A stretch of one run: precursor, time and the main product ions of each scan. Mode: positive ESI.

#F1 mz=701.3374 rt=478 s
[
- 144.0811  8
- 170.0978  4
- 221.1104  3
- 248.1257  3
- 265.0981  7
- 267.1481  5
- 268.1552  3
- 281.1298  25
- 282.1311  4
- 297.1251  3
- 319.1783  4
- 351.1725  4
- 377.1850  5
- 419.1978  5
- 421.2127  100
- 422.2157  24
- 423.2166  5
- 701.3317  26
]

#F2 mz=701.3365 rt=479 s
[
- 144.0816  8
- 170.0964  3
- 265.0978  5
- 267.1513  5
- 281.1291  22
- 282.1336  4
- 297.1237  3
- 319.1803  4
- 351.1727  3
- 377.1859  6
- 419.1955  4
- 421.2128  100
- 422.2156  23
- 423.2173  4
- 701.3319  27
]

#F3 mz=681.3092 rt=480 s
[
- 144.0816  14
- 170.0919  13
- 185.1025  10
- 205.1091  10
- 254.0999  12
- 273.0980  13
- 281.1282  71
- 296.2423  12
- 329.1264  18
- 331.1444  21
- 369.1543  17
- 399.1620  13
- 401.1871  74
- 402.1872  32
- 464.1307  10
- 557.1071  10
- 649.2830  19
- 681.3099  100
]

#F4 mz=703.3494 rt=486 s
[
- 139.0441  9
- 144.0813  100
- 145.0851  17
- 158.0571  8
- 166.0902  10
- 221.1341  12
- 249.1353  16
- 309.1601  8
- 319.1466  9
- 322.1658  11
- 350.1566  12
- 351.1714  11
- 352.1569  16
- 364.2022  8
- 381.1809  13
- 421.2166  7
- 701.3349  12
- 703.3406  8
]

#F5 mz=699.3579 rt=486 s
[
- 116.8691  13
- 144.0819  100
- 178.0872  21
- 197.0993  12
- 207.0801  11
- 221.1311  18
- 260.0859  11
- 281.1285  15
- 321.1618  26
- 331.1655  12
- 349.1566  14
- 351.1556  25
- 363.1622  17
- 364.1948  17
- 381.1873  17
- 405.1208  18
- 421.2169  16
- 699.3537  14
]

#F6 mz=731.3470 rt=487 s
[
- 144.0803  46
- 221.1075  100
- 222.1097  19
- 223.1223  22
- 224.1249  11
- 279.1125  32
- 281.1278  36
- 282.1299  17
- 283.1447  9
- 349.1523  11
- 351.1692  13
- 419.1964  11
- 449.1971  17
- 685.3234  11
- 699.3137  26
- 700.3151  20
- 729.3152  12
- 731.3412  90
]

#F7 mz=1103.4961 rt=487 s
[
- 171.0888  12
- 203.0672  16
- 281.1258  19
- 350.1511  12
- 371.1448  19
- 372.2038  15
- 441.1815  43
- 442.1826  21
- 443.1952  17
- 721.3043  41
- 722.2695  16
- 722.3207  16
- 723.2897  20
- 748.6677  13
- 753.0470  13
- 753.3168  100
- 754.3393  31
- 755.3256  26
]

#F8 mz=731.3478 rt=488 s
[
- 144.0814  42
- 221.1078  100
- 222.1103  24
- 223.1221  25
- 251.1173  9
- 265.1087  6
- 279.1139  17
- 281.1283  30
- 282.1303  9
- 283.1444  13
- 349.1524  18
- 419.1973  9
- 449.2043  9
- 450.2121  6
- 547.2372  25
- 699.3165  12
- 700.3112  9
- 731.3414  57
]

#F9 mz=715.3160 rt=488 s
[
- 144.0748  13
- 158.9668  9
- 183.1576  9
- 235.1212  8
- 239.0961  9
- 263.1146  27
- 264.1250  13
- 265.1172  8
- 268.1591  8
- 281.1307  54
- 282.1325  15
- 283.1397  9
- 360.8117  11
- 364.2298  9
- 435.1878  100
- 436.1922  19
- 437.1986  15
- 715.3177  11
]

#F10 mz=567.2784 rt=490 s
[
- 220.1018  5
- 221.1061  27
- 226.9056  5
- 234.1104  6
- 247.1225  12
- 305.1213  8
- 315.1331  6
- 319.1458  9
- 323.1628  5
- 345.1595  12
- 347.1729  33
- 348.1702  10
- 366.1810  5
- 397.1792  6
- 398.1972  5
- 465.1938  5
- 535.2455  12
- 567.2750  100
]

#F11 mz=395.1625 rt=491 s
[
- 119.0652  20
- 130.0680  26
- 144.0842  30
- 154.0636  55
- 156.0812  25
- 167.0745  25
- 168.0809  100
- 169.0848  38
- 170.0584  18
- 170.0949  22
- 172.0796  18
- 180.0816  29
- 188.0711  18
- 208.0766  21
- 214.0878  61
- 236.0708  23
- 241.0934  20
- 395.1576  24
]

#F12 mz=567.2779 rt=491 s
[
- 144.0820  14
- 180.0837  5
- 204.0894  5
- 221.1075  23
- 226.9654  5
- 244.1602  5
- 261.1346  11
- 311.1527  6
- 345.1564  9
- 347.1743  14
- 348.1714  11
- 349.1535  5
- 397.1912  9
- 467.2131  5
- 508.2663  6
- 535.2552  8
- 565.2410  5
- 567.2744  100
]

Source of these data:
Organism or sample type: Psychotria acuminata
Instrument: impact
Preparation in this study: Plant extracts analysed at 10x, 20x or 100x dilution by LC-MS/MS on a Bruker impact QTOF.
Run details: material: plant extract; dose: 100x dilution
Title: Psychotria Plant Extracts
Tags: Psychotria, Plant
